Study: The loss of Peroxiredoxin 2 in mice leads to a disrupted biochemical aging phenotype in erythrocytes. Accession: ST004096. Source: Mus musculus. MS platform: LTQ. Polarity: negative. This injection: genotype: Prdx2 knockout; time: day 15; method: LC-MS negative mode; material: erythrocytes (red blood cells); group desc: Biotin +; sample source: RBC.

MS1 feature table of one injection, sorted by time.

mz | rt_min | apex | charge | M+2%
386.2 | 5.57 | 4.7e3 | - | -
868.5 | 5.57 | 3.7e3 | - | -
178.2 | 5.57 | 3.6e3 | - | -
654.3 | 5.58 | 9.3e3 | - | -
377.4 | 5.58 | 8.3e3 | - | -
375.3 | 5.58 | 7.8e3 | - | -
383.4 | 5.58 | 7.5e3 | - | -
731.7 | 5.58 | 7.1e3 | - | -
618.8 | 5.58 | 6.8e3 | 1 | -
419.4 | 5.58 | 6.7e3 | - | -
479.5 | 5.58 | 6.6e3 | - | -
507.2 | 5.58 | 6.1e3 | - | -
657.0 | 5.58 | 5.3e3 | - | -
408.3 | 5.58 | 5.3e3 | - | -
136.3 | 5.58 | 5.0e3 | - | -
678.5 | 5.58 | 4.6e3 | - | -
708.9 | 5.58 | 4.3e3 | - | -
233.3 | 5.58 | 3.8e3 | - | -
610.2 | 5.58 | 3.8e3 | - | -
192.2 | 5.58 | 3.7e3 | - | -
485.4 | 5.58 | 3.2e3 | - | -
588.6 | 5.59 | 1.0e4 | - | -
695.1 | 5.59 | 7.5e3 | - | -
690.6 | 5.59 | 7.5e3 | - | -
680.6 | 5.59 | 7.1e3 | - | -
894.3 | 5.59 | 5.7e3 | - | -
597.5 | 5.59 | 5.5e3 | - | -
436.6 | 5.59 | 5.3e3 | - | -
181.1 | 5.59 | 5.0e3 | - | -
705.7 | 5.59 | 3.9e3 | - | -
435.5 | 5.59 | 3.8e3 | - | -
579.8 | 5.59 | 3.8e3 | - | -
583.3 | 5.59 | 3.5e3 | - | -
676.7 | 5.59 | 3.3e3 | - | -
889.6 | 5.60 | 8.3e3 | - | -
847.3 | 5.60 | 8.2e3 | - | -
167.2 | 5.60 | 7.6e3 | - | -
774.7 | 5.60 | 6.1e3 | - | -
555.7 | 5.60 | 5.5e3 | - | -
127.1 | 5.60 | 5.3e3 | - | -
